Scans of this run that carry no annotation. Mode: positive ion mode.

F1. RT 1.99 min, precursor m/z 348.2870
# Ion m/z|Abundance
348.290|100.0
235.148|58.0
331.150|16.2
223.152|13.3
220.122|12.1
331.192|10.8
313.129|10.5
303.228|7.7
288.209|7.6
252.994|7.1

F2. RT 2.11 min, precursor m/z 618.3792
# Ion m/z|Abundance
618.380|100.0
88.113|45.7
531.278|3.6

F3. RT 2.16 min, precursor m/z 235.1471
# Ion m/z|Abundance
220.124|100.0
235.148|84.4
179.106|59.6
57.073|24.9
205.099|19.4
178.074|6.8
163.072|6.5
117.070|5.5
98.975|5.1
219.115|5.0

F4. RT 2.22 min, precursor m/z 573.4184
# Ion m/z|Abundance
573.419|100.0
453.185|16.4
555.441|8.3
532.172|8.2
513.325|6.0
471.195|5.5
401.340|1.7
387.326|1.6
531.342|1.6
459.348|1.2

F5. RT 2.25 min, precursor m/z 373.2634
# Ion m/z|Abundance
373.267|100.0
338.278|92.8
295.195|89.8
284.265|61.5
264.240|42.1
356.285|38.7
246.232|38.6
263.236|33.3
313.208|30.2
150.131|16.8

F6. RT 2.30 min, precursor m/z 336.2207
# Ion m/z|Abundance
295.195|100.0
313.205|36.4
331.219|4.5

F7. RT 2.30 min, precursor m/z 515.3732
# Ion m/z|Abundance
515.373|100.0
265.177|19.3
247.167|16.7
273.183|12.3
291.196|9.6
462.404|6.0
323.228|5.6
456.320|5.0
455.180|3.7
473.198|3.5

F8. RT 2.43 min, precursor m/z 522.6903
# Ion m/z|Abundance
184.072|100.0
403.215|29.0
504.341|27.5
104.107|15.5
504.417|13.4
468.390|6.2
477.227|5.6
463.234|5.5
520.700|5.2
487.405|3.8

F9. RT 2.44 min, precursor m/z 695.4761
# Ion m/z|Abundance
554.337|100.0
554.839|37.7
695.470|20.8
104.107|14.7
580.542|10.5
605.192|10.1
635.457|9.7
562.322|7.6
664.273|6.4
661.219|5.0

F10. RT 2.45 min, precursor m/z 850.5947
# Ion m/z|Abundance
850.589|100.0
546.353|60.3
465.236|13.7
487.281|13.0
568.335|6.2

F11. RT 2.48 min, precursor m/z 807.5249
# Ion m/z|Abundance
546.354|100.0
807.532|26.1
487.281|20.2
104.108|4.0

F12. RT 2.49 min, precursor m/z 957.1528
# Ion m/z|Abundance
957.150|100.0
546.354|64.7
816.021|26.9
816.522|13.8
487.282|13.3
547.356|12.3
104.107|11.1
901.475|5.2
786.481|2.7
760.339|2.0

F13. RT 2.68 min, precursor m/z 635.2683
# Ion m/z|Abundance
355.215|100.0
553.254|53.8
373.225|47.8
349.247|25.4
579.225|21.8
184.073|19.5
361.154|14.4
337.203|13.9
599.432|11.1
581.490|10.9

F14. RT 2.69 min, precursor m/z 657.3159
# Ion m/z|Abundance
640.316|100.0
584.253|32.5
638.311|22.8
637.307|22.1
583.250|10.3
581.244|9.6
582.247|8.8
639.314|6.8
528.191|6.0
527.187|4.4

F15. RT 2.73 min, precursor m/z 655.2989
# Ion m/z|Abundance
638.309|100.0
582.247|42.0
526.184|10.9
581.244|10.2
525.181|4.6
637.306|4.4

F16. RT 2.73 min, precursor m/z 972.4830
# Ion m/z|Abundance
637.306|100.0
654.332|30.6
638.309|18.7
972.482|16.6
581.243|12.8
655.336|5.6
582.248|3.0

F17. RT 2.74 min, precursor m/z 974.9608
# Ion m/z|Abundance
637.305|100.0
659.287|75.6
974.959|63.8
638.308|16.1
654.331|15.9
581.243|12.7
660.290|12.1
655.334|3.6
966.447|3.6

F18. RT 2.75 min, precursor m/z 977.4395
# Ion m/z|Abundance
659.287|100.0
977.438|64.7
660.291|16.1

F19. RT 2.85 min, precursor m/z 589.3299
# Ion m/z|Abundance
589.329|100.0
59.062|33.3

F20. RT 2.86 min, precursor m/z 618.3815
# Ion m/z|Abundance
618.378|100.0
88.113|65.6
531.275|11.9
337.236|7.6
338.239|7.5
339.251|4.9
340.254|4.2
382.175|3.3
119.086|2.6
88.076|2.5

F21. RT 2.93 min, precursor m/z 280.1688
# Ion m/z|Abundance
149.023|100.0
150.026|98.7
206.090|12.8
280.165|6.6
205.087|5.5
121.027|5.1

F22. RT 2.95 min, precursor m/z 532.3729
# Ion m/z|Abundance
119.085|100.0
532.376|80.9
473.302|54.4
120.089|39.6
133.065|17.8
412.184|11.0
398.204|10.2
134.068|6.8
308.122|4.6
104.109|3.8

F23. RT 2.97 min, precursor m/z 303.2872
# Ion m/z|Abundance
303.290|100.0
89.064|54.2
88.113|53.9
62.984|45.6
121.101|42.1
89.058|18.1
67.056|15.7
57.071|14.5

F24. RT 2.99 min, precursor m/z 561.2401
# Ion m/z|Abundance
561.238|100.0
502.300|6.4
543.473|1.7
449.365|1.1
501.299|1.1
356.326|0.7
279.232|0.6
104.108|0.6
293.250|0.6
405.378|0.6

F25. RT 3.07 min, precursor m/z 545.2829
# Ion m/z|Abundance
435.170|100.0
545.281|56.8
229.002|51.3
183.041|25.4
119.084|16.3
379.112|14.1
321.241|13.3
295.222|9.1
133.100|6.4
486.277|6.2

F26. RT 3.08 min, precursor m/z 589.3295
# Ion m/z|Abundance
589.328|100.0
59.062|55.4
393.090|2.3
529.360|1.8

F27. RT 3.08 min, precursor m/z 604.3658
# Ion m/z|Abundance
604.364|100.0
531.264|56.6
323.279|50.5
74.098|42.3
546.373|40.6
427.303|37.5
324.281|30.2
587.331|22.9
119.085|10.3
291.118|8.1

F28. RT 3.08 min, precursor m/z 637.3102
# Ion m/z|Abundance
637.308|100.0
581.244|47.7
525.182|15.8
337.024|6.8
393.085|4.8
469.118|4.6
353.189|2.2

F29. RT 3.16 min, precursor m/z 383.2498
# Ion m/z|Abundance
323.225|100.0
341.237|33.1
383.254|22.2

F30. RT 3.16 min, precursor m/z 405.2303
# Ion m/z|Abundance
405.229|100.0
323.225|56.0
341.238|22.5
345.219|10.3
95.086|5.5
293.246|4.6
321.278|4.5
387.325|3.9
307.263|3.7
263.278|3.2

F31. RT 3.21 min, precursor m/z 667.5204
# Ion m/z|Abundance
667.520|100.0
309.210|20.1
607.499|10.6
323.226|8.8
327.221|7.2
383.247|4.6
341.236|3.4
625.507|1.3
607.419|0.9
345.230|0.7

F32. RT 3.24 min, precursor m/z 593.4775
# Ion m/z|Abundance
593.476|100.0
363.173|17.6
419.235|13.1
475.297|9.1
339.252|7.4
307.109|6.4
251.046|3.2
576.467|2.4
591.567|2.3
393.305|2.2

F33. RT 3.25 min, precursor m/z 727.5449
# Ion m/z|Abundance
667.519|100.0
443.269|15.9
309.210|11.3
727.541|6.6
383.247|4.2
327.222|4.1

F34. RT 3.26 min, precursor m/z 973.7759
# Ion m/z|Abundance
973.775|100.0
689.502|77.3
913.741|10.8
615.466|9.3
629.478|7.0
931.749|5.4
437.258|3.1

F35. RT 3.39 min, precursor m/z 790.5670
# Ion m/z|Abundance
790.566|100.0
184.073|11.3
772.551|10.7
177.090|6.9
754.537|0.9
788.036|0.7
731.418|0.6

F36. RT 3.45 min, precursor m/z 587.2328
# Ion m/z|Abundance
587.229|100.0
570.384|3.7
569.460|1.6

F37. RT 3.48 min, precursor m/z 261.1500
# Ion m/z|Abundance
98.976|100.0
140.002|43.6
159.031|34.9
141.002|26.0
160.039|19.8
99.978|18.3
178.044|12.5
158.995|11.8
99.989|9.4
220.060|9.3

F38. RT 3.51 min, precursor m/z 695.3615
# Ion m/z|Abundance
695.362|100.0
580.539|10.6
59.062|7.8
635.460|3.1
59.069|2.0
637.356|1.2
635.404|0.9
637.418|0.6

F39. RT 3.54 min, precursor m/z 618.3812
# Ion m/z|Abundance
618.380|100.0
88.112|30.3
506.196|10.6
562.258|8.6
400.149|3.0
600.315|1.8
276.096|1.7
531.274|1.5
441.329|1.3
382.136|1.3

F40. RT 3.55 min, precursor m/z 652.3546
# Ion m/z|Abundance
652.353|100.0
88.112|22.2
634.394|4.0
650.245|3.1
532.867|2.8
309.280|1.4
570.233|1.0

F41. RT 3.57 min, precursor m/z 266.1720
# Ion m/z|Abundance
266.172|100.0
150.026|70.1
149.023|67.0
206.088|7.4
205.083|7.4
122.034|4.3
57.073|3.9
192.959|3.6

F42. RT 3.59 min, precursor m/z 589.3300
# Ion m/z|Abundance
589.328|100.0
59.062|20.2
571.471|1.1
572.434|0.7

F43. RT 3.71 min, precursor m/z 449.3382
# Ion m/z|Abundance
59.062|100.0
431.389|13.1
431.353|11.4
417.330|11.3
408.351|5.6
389.308|5.4
389.348|4.1

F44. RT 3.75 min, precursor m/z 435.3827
# Ion m/z|Abundance
435.381|100.0
417.370|8.8
373.322|2.0
249.230|1.6
399.322|1.5
83.088|0.7
417.332|0.5

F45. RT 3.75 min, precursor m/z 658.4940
# Ion m/z|Abundance
658.489|100.0
177.090|38.7
598.422|5.3
459.257|5.2
133.066|1.9
597.416|1.4

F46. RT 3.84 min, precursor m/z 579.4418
# Ion m/z|Abundance
579.439|100.0
561.486|14.9
301.141|13.6
543.473|4.0
523.202|3.7
467.139|2.7
300.203|1.4
544.492|1.1
526.477|1.1
223.051|1.0

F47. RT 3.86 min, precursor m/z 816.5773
# Ion m/z|Abundance
816.574|100.0
184.072|16.1
798.564|15.1
757.445|1.4
780.553|1.1
633.448|1.1
716.487|1.0
185.078|0.7
813.939|0.7
676.462|0.5

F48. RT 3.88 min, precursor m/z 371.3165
# Ion m/z|Abundance
129.054|100.0
371.316|55.9
355.069|35.7
147.065|30.3
266.998|27.9
111.044|22.7
259.188|17.9
241.181|16.8
101.060|15.0
281.050|13.3

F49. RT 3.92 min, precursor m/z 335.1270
# Ion m/z|Abundance
335.126|100.0
214.950|2.6
154.933|0.5

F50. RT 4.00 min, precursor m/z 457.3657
# Ion m/z|Abundance
457.363|100.0
397.292|23.5
207.098|8.1
303.232|5.4
173.040|4.5
285.170|3.4
415.302|3.2
439.361|2.0
416.279|1.9
440.382|1.5

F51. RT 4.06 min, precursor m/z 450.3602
# Ion m/z|Abundance
450.357|100.0
59.062|58.7
60.083|14.4
60.066|7.8
149.024|6.0
391.282|4.8
418.339|4.0
433.161|3.4
88.114|3.0
265.204|2.5

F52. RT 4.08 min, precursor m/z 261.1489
# Ion m/z|Abundance
98.976|100.0
140.003|68.5
99.977|63.1
159.033|60.4
160.034|49.5
141.001|46.0
177.039|24.3
200.061|17.2
160.001|15.4
116.987|13.2

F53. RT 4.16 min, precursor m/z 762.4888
# Ion m/z|Abundance
762.492|100.0
219.174|61.1
220.178|29.3
745.466|8.1
179.106|3.3
744.548|2.9
689.402|2.6
184.073|2.1
621.490|1.9

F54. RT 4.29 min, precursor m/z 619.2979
# Ion m/z|Abundance
619.296|100.0
589.286|11.8
563.237|3.5
117.010|2.4
533.220|1.8
361.158|1.7
417.221|0.9
559.302|0.9
339.250|0.9
473.285|0.8

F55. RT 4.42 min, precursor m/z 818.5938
# Ion m/z|Abundance
818.591|100.0
800.582|15.1
184.072|14.8
759.458|14.5
635.466|9.1
815.942|0.8
747.458|0.7
718.507|0.6

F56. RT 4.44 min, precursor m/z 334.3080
# Ion m/z|Abundance
334.308|100.0
256.971|4.5
215.126|3.1
149.032|2.6
111.042|1.5

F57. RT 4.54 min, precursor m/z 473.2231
# Ion m/z|Abundance
417.159|100.0
473.222|40.6
147.019|11.9
361.095|10.4
305.033|4.8
165.029|4.7
229.001|4.1
147.115|3.8
210.990|3.2

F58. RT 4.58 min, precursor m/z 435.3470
# Ion m/z|Abundance
418.162|100.0
435.344|39.3
336.182|7.4
417.397|7.3
362.095|6.7
280.119|4.3
229.006|3.3
379.108|3.0

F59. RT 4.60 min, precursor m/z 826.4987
# Ion m/z|Abundance
826.502|100.0
808.583|24.7
184.073|7.6
608.332|3.7
390.165|2.1
185.076|0.8

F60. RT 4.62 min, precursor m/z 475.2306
# Ion m/z|Abundance
419.164|100.0
475.227|62.5
418.162|31.4
147.020|9.9
363.101|7.2
417.161|6.7
362.102|5.9
363.200|4.8
148.023|4.6
363.169|4.3

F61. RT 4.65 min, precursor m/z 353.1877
# Ion m/z|Abundance
353.186|100.0
271.206|56.2
215.141|13.6
81.077|13.3
243.173|11.6
321.277|10.0
317.335|9.9
241.065|8.6
95.086|7.2
84.085|6.8

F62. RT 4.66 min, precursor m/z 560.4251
# Ion m/z|Abundance
560.422|100.0
88.112|32.2
525.406|2.7
501.130|2.6
383.341|2.3
81.080|1.1

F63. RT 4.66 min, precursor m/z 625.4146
# Ion m/z|Abundance
565.249|100.0
509.184|53.2
625.408|17.9
453.123|17.6
621.309|14.7
223.051|13.8
279.114|13.3
271.205|7.8
433.157|7.1
119.085|6.8

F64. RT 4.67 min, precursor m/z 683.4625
# Ion m/z|Abundance
623.317|100.0
567.253|18.3
511.191|15.1
622.312|14.1
643.291|11.4
510.189|10.4
566.251|6.6
621.312|4.2

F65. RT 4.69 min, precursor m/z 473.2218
# Ion m/z|Abundance
417.160|100.0
473.223|36.7
147.020|14.8
361.193|12.6
361.097|10.2
417.257|8.3
305.131|6.1
165.030|5.8
305.034|5.7
147.117|4.5

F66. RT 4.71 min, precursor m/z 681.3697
# Ion m/z|Abundance
621.311|100.0
565.248|62.1
509.185|59.0
335.177|20.7
453.123|19.7
279.115|14.2
271.206|12.8
223.051|9.4
681.373|6.0
215.142|5.1

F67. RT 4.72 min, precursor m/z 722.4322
# Ion m/z|Abundance
621.311|100.0
722.425|58.8
102.128|20.9
509.185|8.7
565.248|6.7

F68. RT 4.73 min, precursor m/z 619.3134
# Ion m/z|Abundance
601.478|100.0
223.050|78.3
453.142|57.9
563.159|32.3
431.139|28.2
335.175|16.6
279.116|15.1

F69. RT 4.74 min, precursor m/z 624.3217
# Ion m/z|Abundance
624.320|100.0
512.194|13.6
568.256|12.3
511.190|9.1
567.254|3.3
455.129|2.7
510.190|1.9
456.131|1.8
336.179|1.8
337.182|1.7

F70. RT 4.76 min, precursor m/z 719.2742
# Ion m/z|Abundance
719.280|100.0
184.072|7.1
659.262|2.7
677.266|1.6
603.199|0.9
367.101|0.9
701.566|0.8
385.111|0.8
621.311|0.7
643.292|0.7

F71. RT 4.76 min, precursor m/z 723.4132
# Ion m/z|Abundance
622.315|100.0
621.312|19.1
102.128|16.5
510.191|6.5
566.252|5.7
103.131|3.7
509.185|3.6

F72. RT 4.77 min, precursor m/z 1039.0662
# Ion m/z|Abundance
728.913|100.0
1039.067|96.4
729.415|52.9
478.329|22.8
979.495|11.6
418.761|6.5
341.178|6.5
980.499|4.9

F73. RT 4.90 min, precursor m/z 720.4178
# Ion m/z|Abundance
720.417|100.0
184.072|21.0
100.112|10.2
621.312|5.7
185.076|3.5
466.350|3.1
702.562|2.3
465.347|2.0
83.086|0.7

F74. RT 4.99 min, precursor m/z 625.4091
# Ion m/z|Abundance
625.412|100.0
105.070|16.0
565.249|13.7
509.184|4.8
607.400|2.0
519.334|1.9
547.279|1.2
565.339|1.2
501.328|0.9
119.049|0.9

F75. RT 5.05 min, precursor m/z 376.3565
# Ion m/z|Abundance
376.355|100.0
256.964|24.6
274.977|5.4
316.904|2.5
359.290|2.5
317.021|1.9
261.046|1.3
341.308|1.1
214.959|1.1
317.148|1.0

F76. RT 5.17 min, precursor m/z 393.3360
# Ion m/z|Abundance
393.334|100.0
149.023|25.3
150.026|22.2
151.028|10.5
184.072|7.4
167.036|3.3
185.072|3.2
169.036|2.9
280.161|2.4
168.036|2.0

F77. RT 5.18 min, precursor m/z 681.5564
# Ion m/z|Abundance
681.552|100.0
622.480|34.2
498.486|18.5
621.310|9.1
509.188|2.5
565.248|2.3
468.474|1.7
474.467|1.7
492.476|1.4
622.310|1.1

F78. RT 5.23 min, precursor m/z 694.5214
# Ion m/z|Abundance
694.519|100.0
579.532|9.6
664.981|9.3
492.476|8.4
474.469|8.3
665.477|4.5
654.419|3.0
692.273|2.3
448.781|2.0
493.485|1.9

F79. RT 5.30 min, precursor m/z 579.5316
# Ion m/z|Abundance
579.534|100.0
301.141|33.8
561.481|5.4
302.146|3.1
95.085|3.0
253.254|2.5
71.086|1.8
151.122|1.2

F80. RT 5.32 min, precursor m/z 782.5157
# Ion m/z|Abundance
782.512|100.0
764.561|34.8
184.073|24.2
564.344|12.5
219.174|11.5
724.545|11.0
346.176|9.9
260.164|9.7
697.528|4.3
303.170|4.0

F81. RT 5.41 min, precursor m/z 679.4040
# Ion m/z|Abundance
184.073|100.0
679.400|72.5
185.076|17.0
621.340|9.1
59.063|7.3

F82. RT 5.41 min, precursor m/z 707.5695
# Ion m/z|Abundance
707.567|100.0
648.496|28.7
524.501|21.7
494.494|1.8
500.482|1.7
518.493|1.4

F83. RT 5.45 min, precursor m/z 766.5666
# Ion m/z|Abundance
625.522|100.0
184.073|62.8
748.532|34.0
341.306|16.3
708.573|9.2
724.547|6.0
359.259|5.3
583.489|5.3
267.210|4.7
607.514|4.7

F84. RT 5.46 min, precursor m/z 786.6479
# Ion m/z|Abundance
786.648|100.0
184.072|59.7
768.588|42.6
86.097|8.4
723.547|8.0
715.575|4.5
198.089|3.6
568.340|3.6
724.548|3.4
727.434|2.9

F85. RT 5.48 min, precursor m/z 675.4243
# Ion m/z|Abundance
184.072|100.0
675.424|94.8

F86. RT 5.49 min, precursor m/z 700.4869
# Ion m/z|Abundance
700.491|100.0
641.472|78.1
517.479|37.2
641.417|10.5
184.072|8.9
517.422|8.6
640.469|8.4
146.981|6.3
495.442|5.2
516.475|5.0

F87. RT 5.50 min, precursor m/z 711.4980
# Ion m/z|Abundance
652.470|100.0
528.477|66.2
146.981|3.0

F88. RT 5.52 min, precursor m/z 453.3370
# Ion m/z|Abundance
453.335|100.0
187.036|26.9
435.383|18.4
421.367|1.4
375.326|0.9

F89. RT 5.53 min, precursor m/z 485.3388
# Ion m/z|Abundance
467.349|100.0
467.456|13.7
219.061|9.4
436.386|7.6
59.063|5.8
201.054|5.1
452.325|3.9
173.056|3.6

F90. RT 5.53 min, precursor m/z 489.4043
# Ion m/z|Abundance
489.402|100.0
59.062|20.3
431.355|6.4
335.115|5.4
429.089|4.5
429.376|4.2
222.991|2.6
251.255|2.3
121.104|1.9
204.985|1.9

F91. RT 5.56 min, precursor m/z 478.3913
# Ion m/z|Abundance
478.394|100.0
88.112|70.7
461.367|11.2
88.074|3.3
181.087|2.3
167.068|2.2

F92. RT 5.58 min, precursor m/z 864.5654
# Ion m/z|Abundance
864.560|100.0
805.482|17.3
846.639|10.3
184.073|7.5
681.493|4.7
806.509|4.0
804.550|3.1
621.484|2.3
782.579|1.0
711.550|1.0

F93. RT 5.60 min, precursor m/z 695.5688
# Ion m/z|Abundance
695.568|100.0
636.494|30.8
512.501|14.2
580.538|3.6
482.492|1.9
488.484|1.7
506.494|1.3

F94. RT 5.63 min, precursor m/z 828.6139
# Ion m/z|Abundance
810.600|100.0
828.609|89.3
184.073|29.3
769.470|4.0
645.477|3.7

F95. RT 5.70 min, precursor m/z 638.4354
# Ion m/z|Abundance
621.313|100.0
638.437|45.5
509.184|26.2
565.248|20.0
88.112|14.1
223.052|5.6
335.176|4.9
453.126|4.7
279.114|4.2

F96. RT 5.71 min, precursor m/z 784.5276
# Ion m/z|Abundance
219.173|100.0
184.073|31.7
766.574|19.0
725.475|6.5
601.479|4.8
482.363|3.9

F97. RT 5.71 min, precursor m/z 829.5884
# Ion m/z|Abundance
829.587|100.0
811.602|34.0
184.073|10.1
219.174|2.0
185.076|1.3

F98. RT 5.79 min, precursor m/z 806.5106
# Ion m/z|Abundance
806.516|100.0
184.073|16.1
370.175|1.9
588.340|1.6
185.076|1.6
747.500|1.2
623.502|1.0
803.901|0.7
803.974|0.6
219.174|0.5

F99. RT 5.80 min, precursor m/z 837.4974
# Ion m/z|Abundance
837.502|100.0
752.521|36.3
819.614|25.3
184.073|18.9
779.543|13.6
806.508|7.0
693.452|6.5
778.565|6.3
569.457|4.8
654.579|4.2

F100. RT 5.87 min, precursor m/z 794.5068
# Ion m/z|Abundance
184.073|100.0
185.076|12.7
735.435|10.7
186.077|8.1
756.564|6.1
198.090|5.3
494.325|5.0
125.001|4.1

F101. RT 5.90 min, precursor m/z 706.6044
# Ion m/z|Abundance
184.073|100.0
185.076|46.5
186.077|38.9
187.080|5.0
688.577|4.5

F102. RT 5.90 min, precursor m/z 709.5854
# Ion m/z|Abundance
709.584|100.0
650.511|35.8
526.515|15.7
184.071|4.2
185.077|3.2
186.077|3.1
707.312|2.0
496.507|1.5
502.501|1.3
520.510|1.1

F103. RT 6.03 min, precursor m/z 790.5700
# Ion m/z|Abundance
607.469|100.0
731.462|94.7
184.073|26.1
369.353|24.8
595.473|10.3
404.389|9.3
778.536|9.2
585.493|7.9
146.982|7.4
703.578|7.0

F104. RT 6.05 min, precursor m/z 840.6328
# Ion m/z|Abundance
782.569|100.0
184.073|27.1
822.630|11.1
645.484|4.9
657.486|3.1
781.479|3.1

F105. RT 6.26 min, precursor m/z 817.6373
# Ion m/z|Abundance
817.641|100.0
184.073|42.6
806.567|12.4
759.573|11.0
746.570|7.7
86.097|6.9
645.485|5.2
185.076|4.9
804.555|4.8
769.476|4.7

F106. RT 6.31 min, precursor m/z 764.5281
# Ion m/z|Abundance
623.504|100.0
764.531|76.1
579.535|25.4
184.072|8.5

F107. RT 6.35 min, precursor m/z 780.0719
# Ion m/z|Abundance
721.481|100.0
597.487|83.7
184.073|20.8
575.505|20.5
146.981|12.9
758.571|4.8
759.575|3.9
778.040|3.6

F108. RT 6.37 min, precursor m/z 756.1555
# Ion m/z|Abundance
184.073|100.0
185.076|3.6

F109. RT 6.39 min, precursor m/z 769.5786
# Ion m/z|Abundance
580.539|100.0
184.073|40.6
758.572|40.5
759.575|11.6
579.537|11.4
502.329|9.2
721.480|6.2
597.485|6.0
752.551|5.7
185.076|3.8

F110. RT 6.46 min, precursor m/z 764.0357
# Ion m/z|Abundance
579.536|100.0
623.504|35.4
184.073|8.3

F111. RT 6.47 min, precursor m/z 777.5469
# Ion m/z|Abundance
777.544|100.0
502.328|15.6
478.329|10.0
575.502|6.4
649.926|4.3
503.331|3.8
184.072|2.4
737.445|2.1
479.332|1.9
637.426|1.9

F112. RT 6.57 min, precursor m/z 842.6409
# Ion m/z|Abundance
784.588|100.0
184.073|33.0
783.496|15.3
759.576|9.5
659.503|8.7
824.650|5.2

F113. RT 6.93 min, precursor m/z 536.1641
# Ion m/z|Abundance
536.165|100.0
281.051|84.9
503.109|39.7
519.141|28.1
415.038|25.3
326.967|19.6
299.062|17.2
147.065|10.3
341.021|9.3
221.084|5.3

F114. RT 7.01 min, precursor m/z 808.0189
# Ion m/z|Abundance
749.511|100.0
625.518|75.5
184.073|20.7
603.535|16.0
146.981|9.9
805.977|4.0

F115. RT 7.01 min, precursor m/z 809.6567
# Ion m/z|Abundance
184.073|100.0
750.515|28.8
626.522|20.6
604.540|5.1
625.517|3.6
146.981|3.4
791.647|3.0

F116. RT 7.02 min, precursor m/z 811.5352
# Ion m/z|Abundance
184.073|100.0
185.076|36.7
808.991|9.1
125.000|5.3

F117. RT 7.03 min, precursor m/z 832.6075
# Ion m/z|Abundance
649.518|100.0
773.511|96.7
627.534|8.0
184.072|5.8
146.981|5.5

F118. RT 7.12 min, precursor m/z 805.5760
# Ion m/z|Abundance
805.575|100.0
502.331|11.9
506.360|8.4
603.535|4.3
663.439|3.8
184.073|2.8
663.942|2.3
507.365|1.7
765.474|1.6
664.271|1.5

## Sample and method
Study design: Pregnant sheep were exposed to three doses of bisphenol A (BPA) during gestation, and plasma lipid profiles were compared with untreated controls. The aim is to test whether gestational BPA exposure alters circulating free fatty acids and causes dyslipidemia.
Run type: pooled QC
Title: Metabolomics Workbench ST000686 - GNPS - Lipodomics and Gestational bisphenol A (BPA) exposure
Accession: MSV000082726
